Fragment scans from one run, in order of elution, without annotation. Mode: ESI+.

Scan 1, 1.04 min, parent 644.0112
<peaks>
- 211.098	61
- 227.957	49
- 237.089	62
- 269.995	46
- 285.026	53
- 308.805	47
- 375.957	48
- 396.122	47
- 460.994	48
- 469.325	53
- 474.030	53
- 489.107	54
- 491.878	60
- 582.014	114
- 602.019	150
- 603.021	84
- 619.975	48
- 644.012	999
</peaks>

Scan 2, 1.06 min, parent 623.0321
<peaks>
- 289.943	70
- 331.954	111
- 351.959	82
- 353.955	41
- 373.963	47
- 393.970	246
- 395.964	43
- 413.977	141
- 415.971	149
- 455.986	197
- 457.983	63
- 475.993	237
- 477.989	399
- 540.005	999
- 541.009	114
- 558.016	332
- 559.020	45
- 623.031	968
</peaks>

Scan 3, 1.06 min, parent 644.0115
<peaks>
- 199.119	61
- 281.302	44
- 288.921	48
- 291.982	52
- 323.244	41
- 332.999	49
- 336.904	63
- 345.034	47
- 346.004	43
- 392.118	64
- 393.979	68
- 540.020	59
- 582.020	61
- 602.026	271
- 603.029	174
- 641.491	52
- 644.013	999
</peaks>

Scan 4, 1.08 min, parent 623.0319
<peaks>
- 269.937	44
- 289.942	79
- 331.954	107
- 333.949	45
- 351.959	86
- 353.955	48
- 393.970	209
- 413.975	131
- 415.972	143
- 455.987	185
- 457.982	59
- 475.993	230
- 477.988	373
- 478.982	47
- 540.005	999
- 541.009	119
- 558.016	322
- 623.031	975
</peaks>

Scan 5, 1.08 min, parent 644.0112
<peaks>
- 204.974	48
- 229.123	51
- 288.222	51
- 311.017	52
- 316.026	75
- 346.272	72
- 371.966	51
- 434.160	47
- 455.983	57
- 501.996	49
- 518.003	69
- 539.999	160
- 582.015	188
- 602.021	546
- 602.940	54
- 602.977	60
- 619.891	73
- 644.012	999
</peaks>

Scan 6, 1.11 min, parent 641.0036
<peaks>
- 234.086	78
- 316.987	73
- 319.999	70
- 329.998	70
- 372.734	62
- 455.303	64
- 468.122	72
- 496.983	66
- 518.070	77
- 537.973	66
- 539.988	160
- 582.015	111
- 582.989	71
- 601.933	86
- 602.022	999
- 603.027	155
- 622.027	97
- 641.010	103
</peaks>

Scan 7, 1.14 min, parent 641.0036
<peaks>
- 197.034	59
- 259.974	55
- 261.109	51
- 295.174	56
- 393.103	50
- 429.060	60
- 460.827	67
- 501.985	57
- 517.993	79
- 540.002	105
- 556.261	50
- 562.035	56
- 582.010	112
- 583.040	53
- 602.025	999
- 603.026	230
- 638.029	56
- 640.996	77
</peaks>

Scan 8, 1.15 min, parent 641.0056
<peaks>
- 122.076	53
- 125.998	61
- 352.066	73
- 354.980	49
- 359.018	50
- 379.031	61
- 391.069	56
- 391.988	55
- 516.061	49
- 518.023	67
- 540.014	135
- 541.033	49
- 562.011	99
- 583.023	71
- 602.027	999
- 622.071	51
- 638.018	113
- 641.010	86
</peaks>

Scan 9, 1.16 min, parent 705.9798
<peaks>
- 289.109	64
- 313.175	63
- 371.994	56
- 389.086	72
- 480.582	54
- 505.157	55
- 518.014	65
- 539.999	172
- 582.011	66
- 602.031	393
- 622.025	147
- 644.009	999
- 644.987	68
- 645.027	91
- 685.794	51
- 685.966	99
- 703.978	82
- 705.985	501
</peaks>

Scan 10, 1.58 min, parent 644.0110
<peaks>
- 110.078	83
- 157.005	61
- 216.044	66
- 289.031	88
- 332.950	83
- 334.963	59
- 374.957	64
- 386.955	72
- 396.974	60
- 455.983	62
- 542.015	66
- 562.019	65
- 582.026	97
- 602.018	343
- 603.029	90
- 639.980	60
- 641.003	61
- 644.010	999
</peaks>

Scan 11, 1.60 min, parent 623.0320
<peaks>
- 289.943	72
- 291.937	44
- 331.953	107
- 351.960	88
- 353.954	47
- 393.970	197
- 395.966	42
- 413.977	142
- 415.972	129
- 455.987	203
- 457.983	65
- 475.992	209
- 477.988	397
- 478.987	51
- 540.004	999
- 541.006	121
- 558.016	336
- 623.031	960
</peaks>

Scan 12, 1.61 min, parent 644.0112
<peaks>
- 173.126	76
- 198.903	74
- 299.165	70
- 366.973	61
- 373.975	61
- 391.977	105
- 491.978	62
- 538.011	80
- 540.159	65
- 542.015	68
- 582.020	97
- 602.023	863
- 603.032	157
- 604.027	65
- 637.975	80
- 639.994	111
- 640.989	60
- 644.012	999
</peaks>

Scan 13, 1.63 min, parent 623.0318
<peaks>
- 287.949	46
- 289.943	74
- 331.953	132
- 351.958	87
- 353.954	48
- 393.969	223
- 413.976	142
- 415.971	136
- 455.986	209
- 457.983	62
- 475.993	227
- 477.989	395
- 478.988	44
- 540.005	999
- 541.007	108
- 558.016	347
- 559.021	45
- 623.032	953
</peaks>

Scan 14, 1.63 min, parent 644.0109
<peaks>
- 215.112	61
- 250.921	55
- 305.133	50
- 350.965	50
- 371.969	85
- 393.975	65
- 397.176	49
- 427.114	62
- 435.996	66
- 545.214	54
- 562.009	77
- 582.020	81
- 599.964	51
- 602.021	515
- 603.024	138
- 622.035	50
- 639.965	94
- 644.015	999
</peaks>

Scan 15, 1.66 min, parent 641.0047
<peaks>
- 126.063	100
- 234.104	56
- 310.935	53
- 379.196	64
- 393.968	57
- 396.058	50
- 499.989	107
- 518.002	99
- 519.010	76
- 519.995	55
- 520.880	62
- 540.021	61
- 583.011	53
- 602.020	999
- 603.030	191
- 622.022	114
- 640.999	141
</peaks>

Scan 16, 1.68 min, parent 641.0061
<peaks>
- 310.992	55
- 313.910	52
- 396.997	52
- 399.144	52
- 415.975	51
- 431.043	57
- 478.001	90
- 518.012	75
- 522.012	62
- 538.014	85
- 540.003	117
- 561.999	50
- 582.019	138
- 583.022	65
- 601.944	74
- 602.023	999
- 603.018	177
- 626.328	50
</peaks>

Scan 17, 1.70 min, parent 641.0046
<peaks>
- 291.986	42
- 487.063	44
- 534.882	43
- 540.008	46
- 582.023	75
- 602.027	999
- 603.029	100
- 604.018	67
- 617.991	40
- 619.229	47
- 637.962	45
</peaks>

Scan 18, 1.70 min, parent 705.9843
<peaks>
- 102.975	55
- 330.883	71
- 367.169	58
- 454.892	73
- 455.981	79
- 478.024	71
- 582.030	91
- 602.024	530
- 603.026	198
- 622.032	258
- 632.959	61
- 643.938	60
- 644.009	999
- 645.013	225
- 646.012	57
- 665.969	96
- 685.979	138
- 705.987	573
</peaks>

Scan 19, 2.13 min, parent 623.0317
<peaks>
- 269.937	55
- 287.947	51
- 289.944	79
- 290.927	44
- 331.954	114
- 351.960	85
- 393.969	234
- 413.976	160
- 415.972	162
- 455.986	211
- 457.984	67
- 475.993	258
- 477.989	396
- 478.988	44
- 540.006	999
- 541.009	124
- 558.017	346
- 623.034	830
</peaks>

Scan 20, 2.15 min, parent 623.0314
<peaks>
- 287.947	46
- 289.944	71
- 331.953	124
- 351.959	83
- 373.963	45
- 393.969	236
- 395.966	47
- 413.976	140
- 415.972	150
- 455.986	198
- 457.983	64
- 475.993	218
- 477.988	375
- 478.985	45
- 540.006	999
- 541.009	121
- 558.016	324
- 623.032	901
</peaks>

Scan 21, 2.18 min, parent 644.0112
<peaks>
- 187.151	60
- 210.919	53
- 282.036	72
- 336.954	61
- 351.956	59
- 372.970	65
- 455.991	54
- 457.993	65
- 490.056	59
- 562.006	89
- 563.018	53
- 602.017	465
- 603.028	158
- 617.975	101
- 619.956	61
- 622.020	59
- 637.972	90
- 644.013	999
</peaks>

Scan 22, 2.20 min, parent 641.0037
<peaks>
- 215.112	57
- 348.972	63
- 353.179	64
- 395.028	58
- 481.956	49
- 499.093	56
- 540.021	90
- 582.028	79
- 599.799	49
- 601.945	56
- 602.023	999
- 603.043	113
- 604.034	52
- 619.999	53
- 631.765	50
- 637.977	69
</peaks>

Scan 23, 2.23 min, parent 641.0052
<peaks>
- 277.142	45
- 349.121	73
- 431.196	43
- 466.556	42
- 477.980	46
- 522.490	40
- 540.013	90
- 547.208	41
- 560.004	44
- 602.027	999
- 603.041	45
- 604.039	65
</peaks>

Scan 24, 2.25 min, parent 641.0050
<peaks>
- 177.032	56
- 249.977	48
- 277.104	53
- 414.260	58
- 465.298	55
- 478.956	61
- 517.953	53
- 518.015	61
- 540.001	144
- 555.218	50
- 582.025	69
- 602.026	999
- 602.922	61
- 603.026	203
- 604.009	70
- 630.994	88
- 637.979	69
- 641.012	136
</peaks>

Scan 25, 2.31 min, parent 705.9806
<peaks>
- 109.107	61
- 186.088	78
- 337.153	65
- 365.011	60
- 484.125	69
- 507.212	68
- 507.955	63
- 542.008	84
- 582.024	78
- 595.029	72
- 602.027	505
- 602.184	66
- 603.028	69
- 604.020	60
- 622.027	141
- 644.016	999
- 645.027	69
- 705.983	394
</peaks>

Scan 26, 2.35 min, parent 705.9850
<peaks>
- 162.051	57
- 218.051	87
- 229.072	59
- 407.063	68
- 431.945	59
- 446.101	61
- 457.172	71
- 505.155	61
- 518.020	55
- 582.009	65
- 602.021	330
- 622.043	64
- 644.014	999
- 645.017	55
- 645.951	68
- 657.978	62
- 685.972	122
- 705.980	512
</peaks>

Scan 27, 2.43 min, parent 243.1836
<peaks>
- 102.097	999
- 110.084	54
- 116.076	73
- 123.121	249
- 128.113	121
- 131.090	52
- 133.996	69
- 158.014	57
- 169.132	96
- 184.170	61
- 196.077	57
- 207.173	52
- 223.075	54
- 225.091	55
- 228.187	209
</peaks>

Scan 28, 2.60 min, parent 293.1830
<peaks>
- 102.096	243
- 123.122	119
- 136.081	46
- 145.052	189
- 193.140	44
- 202.109	999
- 203.119	53
- 228.122	63
- 284.182	54
</peaks>

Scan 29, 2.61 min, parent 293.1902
<peaks>
- 102.095	353
- 123.121	236
- 124.123	50
- 145.051	132
- 193.143	108
- 202.109	999
- 203.112	155
- 228.127	54
</peaks>

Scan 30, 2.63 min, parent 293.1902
<peaks>
- 102.098	180
- 123.121	277
- 124.125	41
- 129.107	42
- 145.051	169
- 175.119	48
- 193.142	42
- 202.109	999
- 203.114	66
- 228.123	50
- 284.183	67
</peaks>

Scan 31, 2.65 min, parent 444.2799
<peaks>
- 104.077	204
- 120.087	104
- 147.080	118
- 159.112	99
- 161.095	241
- 162.104	119
- 171.115	382
- 185.166	101
- 199.182	999
- 201.130	149
- 212.132	105
- 218.117	298
- 228.174	143
- 247.113	108
- 265.130	111
- 313.184	107
- 357.185	166
- 442.158	101
</peaks>

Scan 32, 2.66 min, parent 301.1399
<peaks>
- 98.101	87
- 114.060	59
- 121.105	73
- 129.107	103
- 130.070	61
- 133.065	79
- 142.053	126
- 144.107	999
- 158.134	67
- 169.099	62
- 172.952	65
- 181.134	119
- 196.887	61
- 209.136	64
- 210.129	87
- 213.057	60
- 217.122	69
- 251.150	76
</peaks>

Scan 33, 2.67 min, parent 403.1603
<peaks>
- 98.068	89
- 116.073	72
- 120.083	63
- 135.971	63
- 144.107	195
- 178.050	79
- 181.135	67
- 196.062	109
- 199.182	53
- 209.129	223
- 210.138	58
- 212.069	69
- 220.098	999
- 221.099	120
- 224.055	679
- 264.001	54
- 337.143	68
- 383.145	64
</peaks>

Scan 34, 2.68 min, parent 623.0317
<peaks>
- 269.937	43
- 287.947	46
- 289.944	73
- 290.929	48
- 331.954	116
- 351.961	93
- 373.964	43
- 393.970	235
- 413.977	146
- 415.972	138
- 455.987	177
- 457.984	59
- 475.993	211
- 477.989	373
- 540.006	999
- 541.008	115
- 558.016	329
- 623.032	956
</peaks>

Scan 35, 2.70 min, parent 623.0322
<peaks>
- 289.945	68
- 331.955	126
- 351.960	90
- 353.956	42
- 373.963	47
- 393.970	214
- 395.966	56
- 413.977	145
- 415.974	145
- 455.987	199
- 457.982	61
- 475.993	231
- 477.989	411
- 478.990	45
- 540.006	999
- 541.008	113
- 558.017	339
- 623.032	928
</peaks>

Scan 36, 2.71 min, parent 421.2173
<peaks>
- 98.101	105
- 133.055	175
- 134.059	58
- 136.077	88
- 144.105	708
- 145.105	108
- 220.100	78
- 230.117	53
- 244.118	139
- 248.086	56
- 255.135	56
- 257.185	64
- 259.086	64
- 262.129	999
- 263.129	66
- 264.128	86
- 276.143	161
- 331.158	50
</peaks>

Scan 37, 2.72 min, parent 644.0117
<peaks>
- 116.087	113
- 158.144	108
- 185.131	178
- 243.107	162
- 272.140	134
- 276.151	105
- 290.930	110
- 341.216	87
- 361.180	76
- 391.971	98
- 413.201	92
- 457.663	81
- 470.197	85
- 562.018	90
- 602.024	509
- 603.027	235
- 637.981	97
- 644.013	999
</peaks>

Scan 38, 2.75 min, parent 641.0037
<peaks>
- 155.086	61
- 199.141	67
- 270.133	73
- 329.118	63
- 340.152	79
- 356.204	62
- 383.216	77
- 385.192	73
- 509.313	77
- 518.005	62
- 520.991	75
- 523.268	71
- 538.006	100
- 602.020	999
- 603.026	312
- 622.025	76
- 638.299	81
- 641.003	123
</peaks>

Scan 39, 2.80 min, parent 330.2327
<peaks>
- 110.077	75
- 116.111	999
- 123.122	250
- 129.106	64
- 141.104	62
- 142.123	73
- 166.062	125
- 171.155	70
- 173.130	76
- 178.054	75
- 185.171	110
- 195.092	51
- 233.138	64
- 237.133	168
- 270.929	55
- 272.160	55
- 291.146	57
- 330.230	122
</peaks>

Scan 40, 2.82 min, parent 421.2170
<peaks>
- 103.046	80
- 109.113	54
- 129.108	88
- 130.088	85
- 133.052	509
- 144.105	321
- 188.999	45
- 198.109	43
- 216.124	93
- 244.116	238
- 262.130	999
- 263.129	59
- 332.217	42
- 421.219	71
</peaks>

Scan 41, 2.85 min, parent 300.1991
<peaks>
- 116.111	196
- 123.121	211
- 140.140	123
- 143.095	228
- 144.107	221
- 145.051	154
- 146.064	103
- 169.106	99
- 184.173	139
- 202.109	750
- 203.114	159
- 216.123	999
- 217.123	152
- 218.127	124
- 227.142	248
- 245.114	107
- 245.150	460
- 249.064	277
</peaks>

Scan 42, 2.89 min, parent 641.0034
<peaks>
- 145.056	77
- 213.123	213
- 260.963	68
- 300.990	80
- 320.988	79
- 327.210	75
- 353.103	67
- 373.026	65
- 432.716	88
- 518.001	73
- 538.005	77
- 540.003	113
- 582.009	75
- 602.016	999
- 603.023	84
- 635.995	70
- 637.956	83
- 641.012	329
</peaks>

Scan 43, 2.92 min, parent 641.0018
<peaks>
- 130.054	63
- 153.045	71
- 173.129	97
- 185.164	99
- 209.123	69
- 213.126	61
- 269.125	69
- 333.109	69
- 352.995	61
- 358.160	69
- 404.949	69
- 421.213	61
- 455.990	75
- 521.042	65
- 541.007	73
- 585.599	71
- 602.026	999
- 603.029	121
</peaks>

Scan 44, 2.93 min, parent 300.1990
<peaks>
- 102.098	568
- 115.045	277
- 123.121	516
- 143.121	127
- 144.069	85
- 145.053	356
- 159.072	155
- 159.094	85
- 162.075	113
- 193.139	73
- 202.110	999
- 203.119	125
- 215.143	69
- 216.124	942
- 217.131	175
- 227.140	150
- 228.123	92
- 239.091	256
</peaks>

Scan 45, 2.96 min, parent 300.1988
<peaks>
- 102.098	378
- 115.042	75
- 123.121	326
- 124.122	54
- 143.119	85
- 145.051	132
- 159.066	98
- 176.095	50
- 189.120	56
- 193.142	97
- 202.108	999
- 203.111	175
- 216.125	503
- 217.128	53
- 227.140	96
- 242.136	45
- 245.155	100
- 257.247	51
</peaks>

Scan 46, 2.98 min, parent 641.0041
<peaks>
- 124.045	62
- 192.113	72
- 202.093	59
- 214.128	67
- 293.146	61
- 311.181	72
- 347.185	95
- 363.184	60
- 406.114	60
- 440.194	76
- 455.982	101
- 482.434	76
- 573.250	65
- 582.012	61
- 602.021	999
- 603.023	286
- 622.028	64
- 626.152	62
</peaks>

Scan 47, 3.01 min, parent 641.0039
<peaks>
- 213.124	115
- 293.160	79
- 341.185	53
- 343.192	57
- 403.123	55
- 451.151	53
- 491.215	62
- 540.030	58
- 582.012	106
- 589.157	51
- 601.856	53
- 601.952	88
- 602.027	999
- 603.027	103
- 604.048	52
- 617.968	68
- 638.328	57
- 641.010	70
</peaks>

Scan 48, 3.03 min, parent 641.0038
<peaks>
- 149.065	109
- 174.063	128
- 199.115	101
- 213.121	118
- 213.159	104
- 216.140	121
- 277.179	109
- 301.068	104
- 313.064	106
- 313.205	210
- 330.144	145
- 351.171	104
- 581.038	101
- 601.957	133
- 602.018	999
- 603.051	116
- 639.296	104
- 641.007	130
</peaks>

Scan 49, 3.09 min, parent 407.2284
<peaks>
- 120.085	752
- 132.105	135
- 133.110	72
- 152.110	222
- 166.053	540
- 186.093	650
- 187.098	99
- 203.119	223
- 204.066	129
- 215.138	85
- 230.129	999
- 231.114	996
- 232.116	232
- 248.140	378
- 258.122	197
- 276.132	131
- 279.169	141
- 389.214	91
</peaks>

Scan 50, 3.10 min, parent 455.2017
<peaks>
- 120.084	81
- 132.084	539
- 133.088	54
- 178.088	999
- 179.091	110
- 200.140	54
- 250.107	42
- 278.103	130
- 291.171	45
- 296.113	837
- 297.116	142
</peaks>

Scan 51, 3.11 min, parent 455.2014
<peaks>
- 120.085	70
- 132.085	709
- 178.089	999
- 179.091	85
- 250.107	47
- 278.102	137
- 296.114	753
- 297.116	128
</peaks>

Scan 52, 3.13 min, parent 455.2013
<peaks>
- 105.078	81
- 116.071	53
- 117.063	54
- 120.087	114
- 130.069	110
- 132.085	492
- 178.050	51
- 178.088	999
- 179.093	145
- 183.160	53
- 200.140	81
- 228.136	56
- 250.110	72
- 278.107	148
- 291.171	49
- 296.114	830
- 297.114	295
- 453.232	53
</peaks>

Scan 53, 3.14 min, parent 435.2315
<peaks>
- 98.100	71
- 120.082	79
- 132.071	55
- 132.105	50
- 133.053	999
- 134.057	55
- 144.104	82
- 147.047	110
- 159.076	67
- 169.081	53
- 197.108	52
- 216.121	57
- 227.107	51
- 230.144	94
- 249.100	64
- 258.132	266
- 276.146	859
- 292.201	99
</peaks>

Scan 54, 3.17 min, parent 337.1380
<peaks>
- 120.085	153
- 132.084	160
- 144.108	62
- 149.026	42
- 149.055	42
- 171.119	46
- 178.053	999
- 178.088	71
- 179.055	147
- 189.119	66
- 203.097	54
- 211.150	61
- 225.174	48
- 228.114	53
- 235.118	60
- 243.170	81
- 251.057	45
- 257.155	42
</peaks>

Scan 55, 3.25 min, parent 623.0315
<peaks>
- 287.948	50
- 289.943	74
- 331.954	128
- 351.960	92
- 353.954	53
- 393.970	251
- 395.967	54
- 413.977	155
- 415.971	144
- 455.988	218
- 457.982	69
- 475.994	210
- 477.989	401
- 478.986	49
- 540.006	999
- 541.007	121
- 558.017	345
- 623.031	947
</peaks>

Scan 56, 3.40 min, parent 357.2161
<peaks>
- 99.049	61
- 123.120	291
- 145.059	50
- 159.069	222
- 162.017	48
- 176.092	72
- 199.182	82
- 202.109	503
- 216.124	999
- 217.127	121
- 242.136	56
- 245.154	92
- 281.160	48
- 299.203	66
- 323.150	52
- 324.233	48
- 331.223	48
- 346.141	54
</peaks>

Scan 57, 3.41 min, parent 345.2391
<peaks>
- 114.132	999
- 115.138	185
- 120.085	394
- 125.065	68
- 146.120	311
- 167.075	87
- 173.130	285
- 175.122	302
- 180.143	73
- 185.103	171
- 201.126	170
- 216.103	68
- 233.166	255
- 234.171	91
- 257.198	90
- 261.165	90
- 288.207	232
- 329.133	84
</peaks>

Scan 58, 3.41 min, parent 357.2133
<peaks>
- 99.048	168
- 102.098	162
- 123.119	166
- 124.124	83
- 144.071	105
- 145.052	111
- 146.057	103
- 159.068	326
- 175.150	88
- 176.093	113
- 197.028	88
- 202.109	994
- 203.113	184
- 216.125	999
- 217.122	106
- 228.125	101
- 242.148	146
- 298.201	95
</peaks>

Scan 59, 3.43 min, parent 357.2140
<peaks>
- 102.096	139
- 123.123	191
- 127.073	80
- 145.055	200
- 159.069	493
- 176.093	81
- 187.138	83
- 199.190	69
- 202.108	570
- 216.126	999
- 217.130	175
- 227.138	73
- 245.140	90
- 245.175	76
- 250.160	69
- 256.157	69
- 324.223	112
- 355.181	87
</peaks>

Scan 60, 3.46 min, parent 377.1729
<peaks>
- 122.030	179
- 127.114	110
- 142.036	92
- 159.087	999
- 160.090	59
- 188.037	108
- 205.135	48
- 233.096	44
- 234.111	45
</peaks>

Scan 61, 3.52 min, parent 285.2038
<peaks>
- 99.084	45
- 102.098	53
- 118.049	46
- 129.098	63
- 145.106	52
- 145.965	47
- 160.129	45
- 169.073	45
- 173.135	58
- 198.991	45
- 209.119	45
- 215.022	59
- 216.109	192
- 237.036	52
- 243.239	51
- 246.099	45
- 269.223	45
- 285.205	999
</peaks>

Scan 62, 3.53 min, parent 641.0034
<peaks>
- 148.049	67
- 166.061	73
- 207.084	69
- 209.115	66
- 213.125	109
- 277.088	133
- 296.094	63
- 311.963	70
- 347.186	94
- 391.218	64
- 456.001	65
- 540.016	65
- 582.021	93
- 602.022	999
- 603.025	264
- 621.966	78
- 622.034	65
- 638.307	69
</peaks>

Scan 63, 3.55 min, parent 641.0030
<peaks>
- 166.021	74
- 167.057	65
- 180.097	74
- 192.071	68
- 234.111	135
- 235.107	91
- 235.133	81
- 245.078	88
- 280.117	217
- 284.136	97
- 470.549	74
- 518.015	76
- 522.035	64
- 540.017	91
- 541.002	68
- 602.021	999
- 603.013	173
- 622.017	77
</peaks>

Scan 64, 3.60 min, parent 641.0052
<peaks>
- 140.079	54
- 159.091	55
- 180.083	87
- 181.098	63
- 213.123	163
- 316.126	65
- 359.045	59
- 393.970	84
- 425.085	55
- 492.652	58
- 535.197	67
- 562.012	60
- 601.945	70
- 602.024	999
- 602.106	61
- 603.039	208
- 619.969	70
- 622.037	75
</peaks>

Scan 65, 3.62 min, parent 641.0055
<peaks>
- 192.053	125
- 213.126	672
- 245.124	90
- 247.935	101
- 268.084	166
- 273.147	87
- 275.083	97
- 296.200	90
- 299.178	98
- 337.166	93
- 430.217	105
- 468.682	91
- 582.012	212
- 601.950	88
- 602.022	999
- 602.999	178
- 638.244	129
- 641.003	199
</peaks>

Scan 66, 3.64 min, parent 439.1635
<peaks>
- 221.052	53
- 231.091	54
- 239.060	151
- 257.070	443
- 275.080	999
- 276.081	69
</peaks>

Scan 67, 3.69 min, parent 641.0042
<peaks>
- 116.077	75
- 120.082	65
- 205.104	68
- 219.118	63
- 262.123	83
- 313.199	73
- 314.137	63
- 370.881	61
- 499.212	93
- 510.102	97
- 518.039	68
- 534.889	81
- 582.018	119
- 602.022	999
- 603.023	217
- 603.083	70
- 638.398	67
- 641.011	98
</peaks>

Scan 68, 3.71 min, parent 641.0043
<peaks>
- 171.119	90
- 181.052	57
- 213.120	145
- 310.046	59
- 364.979	57
- 389.198	54
- 468.036	57
- 503.124	55
- 539.993	62
- 582.007	62
- 583.236	61
- 602.024	999
- 603.030	126
- 622.025	105
- 624.146	74
- 633.154	66
- 639.268	53
- 641.006	104
</peaks>

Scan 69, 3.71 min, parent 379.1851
<peaks>
- 115.043	43
- 164.031	47
- 178.052	633
- 179.057	68
- 192.066	218
- 218.084	59
- 220.099	55
- 222.041	91
- 234.113	999
- 235.115	130
</peaks>

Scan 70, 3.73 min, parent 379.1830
<peaks>
- 121.103	56
- 164.037	111
- 166.056	155
- 177.067	69
- 178.051	631
- 179.054	107
- 192.069	100
- 222.048	82
- 234.114	999
- 235.117	222
- 250.106	60
- 264.081	86
- 264.125	56
- 291.125	90
- 317.170	60
- 321.210	66
- 331.217	78
- 377.226	88
</peaks>

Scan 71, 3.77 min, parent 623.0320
<peaks>
- 287.947	49
- 289.944	70
- 331.954	123
- 351.960	92
- 353.957	50
- 373.965	46
- 393.970	239
- 395.967	44
- 413.976	148
- 415.972	153
- 455.987	202
- 457.984	66
- 475.993	239
- 477.989	402
- 540.006	999
- 541.008	111
- 558.017	320
- 623.033	907
</peaks>

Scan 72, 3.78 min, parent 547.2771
<peaks>
- 116.076	86
- 144.113	56
- 145.025	44
- 173.081	45
- 178.052	420
- 179.058	116
- 204.070	45
- 206.048	999
- 207.044	128
- 219.099	44
- 229.151	65
- 231.085	45
- 235.109	42
- 237.145	40
- 291.136	128
- 291.171	49
- 319.126	140
- 494.021	49
</peaks>

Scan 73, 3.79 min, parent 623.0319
<peaks>
- 287.948	52
- 289.943	72
- 291.939	51
- 331.954	123
- 351.959	96
- 353.956	50
- 393.971	226
- 413.977	165
- 415.973	135
- 455.986	201
- 457.984	74
- 475.993	243
- 477.988	397
- 478.989	48
- 540.006	999
- 541.008	112
- 558.018	333
- 623.032	969
</peaks>

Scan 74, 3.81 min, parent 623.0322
<peaks>
- 269.938	46
- 289.943	55
- 331.952	120
- 351.960	81
- 353.954	45
- 393.968	227
- 395.967	47
- 413.976	160
- 415.972	131
- 455.985	183
- 457.980	58
- 475.992	210
- 477.988	369
- 478.990	47
- 540.005	999
- 541.008	105
- 558.015	344
- 623.031	949
</peaks>

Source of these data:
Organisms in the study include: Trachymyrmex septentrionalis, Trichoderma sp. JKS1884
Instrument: maXis
Material: fungus garden
Time: day 4
Extract: dichloromethane:methanol 2:1
Treatment: Trichoderma sp. JKS1884
Study: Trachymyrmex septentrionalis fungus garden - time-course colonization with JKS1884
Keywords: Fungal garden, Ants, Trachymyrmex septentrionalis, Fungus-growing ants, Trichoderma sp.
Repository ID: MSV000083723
